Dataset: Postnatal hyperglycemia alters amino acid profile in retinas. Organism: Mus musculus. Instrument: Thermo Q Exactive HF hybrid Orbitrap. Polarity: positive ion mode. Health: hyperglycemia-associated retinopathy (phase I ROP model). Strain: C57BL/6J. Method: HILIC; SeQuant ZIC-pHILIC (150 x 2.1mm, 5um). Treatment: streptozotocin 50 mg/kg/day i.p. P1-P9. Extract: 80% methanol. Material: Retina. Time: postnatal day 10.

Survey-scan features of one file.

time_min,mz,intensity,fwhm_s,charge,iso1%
16.09,164.1281,7.0e4,24,-,-
16.09,625.0058,4.8e4,14,1,24
16.09,405.0094,4.1e4,12,-,-
16.14,247.1399,3.9e4,22,-,-
16.16,204.1475,1.3e5,22,1,7
16.21,203.2033,1.0e5,11,-,-
16.37,142.9481,4.2e5,104,-,-
16.39,164.9206,8.6e4,116,-,-
16.39,186.9119,7.4e4,78,-,-
16.39,262.9067,6.8e4,98,-,-
16.39,137.9839,5.0e4,90,-,-
16.41,220.9253,8.7e4,100,-,-
16.46,242.9072,4.4e4,85,-,-
16.48,76.0764,2.9e5,26,-,-
16.53,183.9746,5.0e4,98,-,-
16.55,146.1652,5.8e4,80,-,-
16.55,234.9177,4.2e4,43,-,-
16.58,164.9301,2.8e5,86,-,-
16.58,214.6469,1.2e5,21,2,21
16.58,168.9460,8.7e4,46,-,-
16.60,140.0374,5.0e4,30,-,-
16.67,202.9215,4.1e4,42,-,-
16.74,185.1285,2.6e5,24,2,15
16.74,369.2494,2.2e5,24,1,18
16.74,144.9275,3.9e4,54,-,-
16.85,179.1284,2.9e5,25,2,16
16.85,273.1475,8.3e4,11,-,-
16.85,410.0044,4.0e4,11,-,-
16.88,464.0176,7.8e4,13,1,13
16.90,84.0814,4.6e4,24,-,-
16.90,212.0383,4.3e4,21,-,-
16.93,357.2492,2.7e5,26,1,17
16.93,276.1075,7.5e4,776,-,-
16.93,189.1119,7.0e4,17,-,-
16.93,344.1712,5.1e4,10,-,-
16.98,322.1798,1.9e5,7,-,-
16.98,130.0499,1.6e5,10,-,-
16.98,189.2061,8.3e4,9,-,-
17.02,276.0711,4.5e5,14,1,11
17.02,194.0446,3.8e5,14,1,9
17.02,286.0554,3.0e5,14,1,13
17.02,258.0605,2.9e5,14,1,12
17.02,212.0553,2.5e5,12,1,11
17.02,425.1398,2.5e5,16,-,-
17.02,687.1107,2.1e5,20,-,-
17.02,986.1985,2.1e5,12,1,42
17.02,492.1822,1.4e5,13,1,19
17.02,84.0450,1.0e5,15,-,-
17.02,130.0864,1.0e5,23,-,-
17.02,240.0500,9.9e4,13,-,-
17.02,343.9414,7.1e4,13,-,-
17.02,401.0499,7.1e4,22,1,14
17.02,981.2431,7.0e4,10,1,26
17.02,385.7164,6.6e4,23,2,45
17.02,643.1466,6.5e4,8,-,-
17.02,422.1848,6.3e4,12,-,-
17.02,268.0448,4.5e4,12,-,-
17.02,166.0498,4.0e4,13,-,-
17.06,189.2070,7.3e4,9,-,-
17.06,100.1305,4.5e4,14,-,-
17.06,190.1567,4.5e4,19,-,-
17.09,421.1813,2.6e5,16,-,-
17.09,308.0907,2.0e5,27,-,-
17.09,86.0607,1.2e5,40,-,-
17.09,681.1033,6.8e4,13,-,-
17.09,103.0870,6.1e4,26,-,-
17.09,688.1142,6.0e4,18,1,31
17.09,230.0955,5.3e4,29,-,-
17.09,426.1433,4.6e4,15,-,-
17.11,243.6591,6.5e4,20,-,-
17.11,709.0928,4.4e4,22,-,-
17.11,284.1965,4.1e4,29,-,-
17.13,343.9446,6.6e4,9,-,-
17.13,212.0396,4.1e4,9,-,-
17.15,555.1466,2.4e5,20,1,19
17.15,144.1019,4.7e4,26,-,-
17.15,464.0075,4.3e4,13,-,-
17.17,161.1284,2.6e5,26,-,-
17.17,388.0223,1.5e5,13,1,11
17.17,257.1527,6.3e4,27,-,-
17.19,243.1575,3.1e5,21,-,-
17.19,83.0862,1.1e5,40,-,-
17.22,215.0160,1.2e5,27,-,-
17.22,152.0917,5.6e4,37,-,-
17.22,410.0044,4.4e4,12,-,-
17.26,193.0946,4.0e4,15,-,-
17.33,262.9065,4.9e4,99,-,-
17.33,100.1310,4.3e4,22,-,-
17.33,100.0946,4.3e4,24,-,-
17.36,164.9300,2.5e5,103,-,-
17.36,236.9979,5.0e4,100,-,-
17.40,142.9481,3.5e5,104,-,-
17.42,220.9252,7.4e4,103,-,-
17.54,133.0693,6.0e4,10,-,-
17.56,191.1388,4.8e4,26,-,-
17.61,177.0610,1.1e5,22,-,-
17.61,177.0869,8.0e4,23,-,-
17.63,155.0790,2.7e5,23,-,-
17.68,70.0659,1.3e5,29,-,-
17.68,217.0534,4.1e4,25,-,-
17.72,779.4281,6.1e4,42,-,-
17.75,779.5194,6.7e4,45,-,-
17.77,714.7268,1.7e5,41,-,-
17.79,612.9097,5.7e4,29,-,-
17.82,779.7928,4.5e4,36,-,-
17.84,714.9776,8.2e4,46,-,-
17.84,612.7671,7.1e4,38,-,-
17.84,242.9071,4.5e4,101,-,-
17.86,714.3925,4.4e4,47,-,-
17.88,612.6952,6.0e4,28,-,-
17.91,714.8102,1.5e5,52,-,-
17.91,659.9023,9.3e4,53,-,-
17.93,659.6710,9.9e4,49,-,-
17.98,612.6233,5.9e4,21,-,-
18.00,714.5599,1.3e5,50,-,-
18.00,660.0566,6.6e4,31,-,-
18.00,612.5526,4.8e4,30,-,-
18.00,660.1341,4.4e4,13,-,-
18.00,612.9815,4.2e4,17,-,-
18.02,659.7484,1.2e5,53,-,-
18.02,612.8384,6.3e4,16,-,-
18.05,714.4768,8.4e4,47,-,-
18.05,779.6111,6.6e4,43,-,-
18.07,255.0972,2.2e5,34,-,-
18.07,714.8934,1.0e5,50,-,-
18.07,659.9798,8.2e4,43,-,-
18.07,84.0814,6.0e4,23,-,-
18.07,779.7015,5.8e4,46,-,-
18.10,714.6435,1.8e5,54,-,-
18.10,130.0864,1.2e5,20,-,-
18.10,659.8254,1.1e5,46,-,-
18.10,142.9386,8.9e4,103,-,-
18.10,659.5939,6.2e4,14,-,-
18.12,451.1194,1.1e5,16,1,17
18.12,473.1015,5.9e4,14,1,22
18.12,183.1103,5.4e4,20,-,-
18.19,112.0873,2.2e5,54,-,-
18.19,123.0555,1.2e5,47,-,-
18.19,715.0612,5.0e4,42,-,-
18.21,144.1019,1.4e5,24,1,7
18.21,164.0668,1.3e5,514,-,-
18.21,95.0609,8.4e4,89,-,-
18.24,138.0743,1.9e5,26,-,-
18.24,246.2490,7.4e4,10,-,-
18.24,251.1597,6.8e4,23,1,11
18.28,246.1124,1.0e5,12,1,12
18.35,247.1786,1.1e5,24,-,-
18.35,124.0961,1.1e5,21,-,-
18.35,268.1626,1.1e5,21,1,13
18.35,229.1544,7.7e4,21,1,10
18.35,290.1446,4.1e4,20,-,-
18.38,137.9839,7.3e4,109,-,-
18.38,106.9720,4.2e4,106,-,-
18.40,144.1075,5.0e4,22,-,-
18.47,186.9118,6.9e4,101,-,-
18.49,246.1095,8.0e4,15,-,-
18.49,325.1600,7.2e4,28,-,-
18.49,347.1420,4.0e4,21,-,-
18.51,186.9438,4.0e4,104,-,-
18.54,246.2516,5.5e4,12,-,-
18.63,164.9205,9.8e4,104,-,-
18.63,234.9175,7.4e4,100,-,-
18.63,203.9554,4.4e4,106,-,-
18.68,168.9459,1.4e5,101,-,-
18.68,162.9289,5.1e4,104,-,-
18.70,144.9275,5.5e4,106,-,-
18.72,202.9213,8.4e4,101,-,-
18.75,105.0428,6.9e4,114,-,-
18.88,88.0875,4.7e4,33,-,-
18.95,130.0974,4.1e4,40,-,-
18.98,231.0688,1.9e5,45,-,-
19.00,147.0811,1.6e5,8,-,-
19.02,170.0979,9.7e4,8,-,-
19.07,311.0349,6.6e4,42,-,-
19.09,147.0800,3.9e5,8,-,-
19.12,266.0782,4.4e4,45,-,-
19.14,130.0600,9.4e4,11,-,-
19.14,267.0617,4.6e4,37,-,-
19.18,293.2177,4.3e5,17,1,13
19.18,129.1023,4.2e5,21,1,6
19.18,315.1996,2.3e5,19,1,13
19.18,337.1815,1.7e5,19,1,15
19.18,154.1235,1.1e5,23,-,-
19.18,527.2513,8.8e4,17,1,18
19.18,185.0683,6.0e4,24,-,-
19.18,267.1123,5.4e4,32,-,-
19.18,226.0858,5.0e4,32,-,-
19.20,289.0529,9.2e4,35,-,-
19.20,301.2320,5.3e4,17,-,-
19.20,112.0760,4.9e4,24,-,-
19.20,212.0382,4.2e4,32,-,-
19.20,353.1465,4.1e4,23,-,-
19.22,230.0953,4.9e4,39,-,-
19.22,331.1646,4.5e4,23,-,-
19.25,148.1097,2.9e5,23,1,6
19.25,359.1634,2.4e5,23,-,-
19.25,130.1127,1.1e5,17,-,-
19.25,257.9322,9.5e4,23,-,-
19.25,257.1524,6.6e4,31,1,18
19.25,149.1192,5.9e4,20,-,-
